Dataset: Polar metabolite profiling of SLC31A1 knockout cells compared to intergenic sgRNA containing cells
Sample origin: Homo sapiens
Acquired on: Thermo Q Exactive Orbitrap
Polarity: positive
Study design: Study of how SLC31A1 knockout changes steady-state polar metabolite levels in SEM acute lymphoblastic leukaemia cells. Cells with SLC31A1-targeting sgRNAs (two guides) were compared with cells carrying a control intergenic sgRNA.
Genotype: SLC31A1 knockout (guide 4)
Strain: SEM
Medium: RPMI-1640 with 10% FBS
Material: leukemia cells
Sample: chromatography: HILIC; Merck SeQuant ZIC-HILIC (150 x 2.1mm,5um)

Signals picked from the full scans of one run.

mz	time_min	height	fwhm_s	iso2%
233.124	2.19	3.9e5	10	-
280.238	2.19	3.0e5	14	-
330.123	2.19	3.0e5	15	-
208.133	2.19	2.7e5	7	-
199.083	2.19	2.5e5	16	-
310.248	2.21	2.0e6	12	-
183.076	2.21	1.5e6	8	-
212.055	2.21	7.4e5	7	-
516.008	2.21	7.1e5	8	-
171.065	2.21	3.7e5	8	-
285.130	2.21	2.7e5	14	-
151.087	2.23	1.7e6	7	-
427.095	2.23	1.5e6	7	-
178.123	2.23	1.3e6	121	-
193.133	2.23	5.5e5	90	-
296.233	2.23	4.7e5	10	-
263.102	2.23	3.9e5	9	-
364.059	2.23	3.6e5	6	-
389.188	2.23	3.6e5	15	-
485.083	2.23	2.9e5	6	-
518.004	2.23	2.8e5	10	-
156.138	2.23	2.5e5	15	-
274.151	2.23	2.4e5	19	-
293.222	2.23	2.4e5	6	-
317.156	2.23	2.2e5	5	-
227.102	2.25	2.2e6	9	-
328.259	2.25	1.7e6	9	-
326.243	2.25	1.3e6	7	-
174.149	2.25	1.2e6	7	-
336.064	2.25	1.0e6	20	-
256.175	2.25	8.7e5	6	-
451.062	2.25	6.0e5	8	-
313.967	2.25	5.7e5	7	-
262.151	2.25	5.4e5	6	-
340.259	2.25	4.7e5	6	-
305.156	2.25	4.4e5	6	-
196.097	2.25	3.9e5	9	-
350.080	2.25	3.7e5	9	-
216.123	2.25	3.7e5	9	-
204.021	2.25	3.4e5	5	-
145.072	2.25	2.8e5	7	-
369.162	2.25	2.5e5	19	-
253.104	2.25	2.5e5	10	-
473.221	2.25	2.5e5	8	-
241.104	2.25	2.4e5	13	-
346.183	2.25	2.4e5	10	-
271.115	2.25	2.2e5	8	-
155.081	2.27	2.2e6	7	-
198.149	2.27	1.3e6	5	-
365.008	2.27	6.5e5	18	-
135.092	2.27	6.2e5	7	-
357.162	2.27	4.8e5	8	-
367.005	2.27	4.7e5	21	-
267.170	2.27	4.4e5	9	-
325.136	2.27	3.6e5	9	-
355.147	2.27	3.6e5	7	-
125.107	2.27	3.6e5	15	-
387.173	2.27	3.5e5	7	-
284.133	2.27	3.2e5	5	-
273.108	2.27	3.0e5	6	-
275.124	2.27	3.0e5	14	-
139.123	2.27	2.7e5	14	-
269.185	2.27	2.6e5	13	-
220.060	2.27	2.5e5	9	-
213.160	2.27	2.3e5	8	-
162.076	2.27	2.3e5	17	-
98.071	2.29	1.6e6	8	-
101.071	2.29	1.4e6	7	-
73.076	2.29	1.0e6	8	-
110.071	2.29	7.4e5	7	-
164.082	2.29	6.6e5	8	-
97.076	2.29	6.2e5	9	-
122.071	2.29	6.2e5	7	-
149.082	2.29	6.1e5	7	-
220.119	2.29	5.7e5	7	-
207.124	2.29	4.8e5	21	-
114.066	2.29	4.5e5	8	-
125.082	2.29	4.3e5	29	-
117.066	2.29	4.3e5	7	-
145.097	2.29	4.1e5	5	-
116.082	2.29	2.7e5	6	-
166.086	2.29	2.5e5	57	-
112.087	2.31	2.0e6	7	-
213.098	2.31	1.4e6	91	-
151.098	2.31	1.4e6	6	-
179.093	2.31	1.4e6	6	-
154.097	2.31	1.3e6	5	-
126.066	2.31	1.2e6	6	-
123.066	2.31	1.2e6	6	-
136.087	2.31	1.1e6	6	-
194.104	2.31	1.1e6	6	-
85.076	2.31	1.1e6	9	-
170.092	2.31	1.1e6	5	-
156.077	2.31	1.0e6	7	-
193.108	2.31	1.0e6	5	-
155.093	2.31	9.9e5	7	-
165.077	2.31	9.7e5	6	-
152.082	2.31	9.7e5	8	-
169.108	2.31	9.5e5	7	-
167.093	2.31	9.4e5	6	-
138.066	2.31	9.4e5	7	-
181.108	2.31	9.1e5	7	-
166.097	2.31	8.5e5	7	-
208.119	2.31	8.2e5	8	-
102.066	2.31	7.8e5	7	-
175.098	2.31	7.7e5	7	-
163.098	2.31	7.5e5	7	-
195.088	2.31	7.2e5	7	-
197.103	2.31	7.1e5	7	-
209.103	2.31	6.6e5	6	-
141.077	2.31	6.6e5	7	-
191.093	2.31	6.5e5	7	-
142.061	2.31	6.4e5	6	-
153.077	2.31	6.3e5	7	-
128.082	2.31	5.9e5	7	-
173.082	2.31	5.8e5	6	-
124.051	2.31	5.8e5	6	-
206.104	2.31	5.7e5	7	-
161.082	2.31	5.4e5	8	-
182.092	2.31	5.3e5	7	-
183.088	2.31	5.2e5	7	-
205.108	2.31	5.1e5	7	-
131.082	2.31	5.1e5	7	-
165.114	2.31	4.7e5	9	-
134.071	2.31	4.7e5	9	-
236.114	2.31	4.6e5	5	-
126.103	2.31	4.6e5	6	-
232.119	2.31	4.6e5	6	-
184.108	2.31	4.5e5	7	-
113.071	2.31	4.4e5	9	-
176.093	2.31	4.4e5	8	-
164.093	2.31	4.4e5	7	-
139.098	2.31	4.3e5	9	-
168.113	2.31	4.3e5	6	-
202.109	2.31	4.2e5	6	-
218.103	2.31	4.1e5	9	-
210.099	2.31	4.0e5	6	-
180.088	2.31	3.9e5	5	-
177.077	2.31	3.9e5	5	-
143.081	2.31	3.4e5	7	-
158.092	2.31	3.4e5	6	-
192.088	2.31	3.3e5	7	-
221.103	2.31	3.2e5	9	-
194.092	2.31	3.0e5	13	-
198.099	2.31	2.7e5	8	-
204.124	2.31	2.6e5	9	-
246.134	2.31	2.5e5	7	-
221.092	2.33	9.6e5	21	-
177.112	2.33	3.6e5	10	-
202.053	2.35	1.5e6	10	-
133.086	2.35	4.2e5	14	-
162.055	2.35	2.2e5	20	-
84.508	2.38	3.9e5	30	-
154.050	2.40	2.1e6	14	-
322.048	2.40	2.5e5	18	-
190.097	2.42	4.7e5	12	-
241.070	2.42	3.2e5	18	-
199.071	2.44	1.6e6	14	-
301.118	2.44	4.1e5	16	-
193.078	2.44	2.7e5	12	-
227.175	2.44	2.7e5	18	-
136.063	2.46	1.7e6	13	-
120.068	2.46	8.4e5	10	-
168.079	2.46	7.9e5	10	-
150.055	2.46	7.5e5	14	-
271.055	2.46	4.0e5	13	-
169.133	2.48	7.6e5	14	-
136.039	2.48	6.9e5	20	-
124.076	2.48	4.9e5	12	-
308.069	2.48	3.1e5	21	-
193.097	2.48	2.7e5	32	-
123.092	2.48	2.4e5	28	-
182.081	2.50	1.7e6	15	-
86.060	2.50	7.4e5	61	-
148.060	2.50	5.5e5	9	-
222.052	2.50	5.3e5	10	-
198.053	2.50	4.2e5	9	-
241.154	2.50	3.2e5	100	-
239.066	2.50	3.1e5	16	-
402.357	2.50	2.4e5	43	-
197.081	2.50	2.2e5	15	-
255.134	2.52	3.8e5	20	-
248.103	2.52	2.8e5	16	-
149.045	2.52	2.3e5	8	-
148.087	2.54	9.4e5	12	-
138.091	2.54	5.9e5	14	-
287.138	2.54	2.4e5	17	-
256.081	2.56	5.7e5	36	-
201.076	2.56	3.0e5	20	-
241.082	2.58	8.4e5	22	-
127.039	2.58	7.1e5	14	-
225.087	2.61	8.6e5	55	-
127.050	2.61	8.4e5	10	-
107.060	2.61	6.8e5	12	-
154.086	2.61	5.0e5	60	-
332.331	2.61	3.2e5	49	-
339.118	2.61	2.3e5	27	-
243.097	2.63	1.2e6	66	-
208.016	2.63	1.1e6	14	33
110.060	2.63	1.1e6	12	-
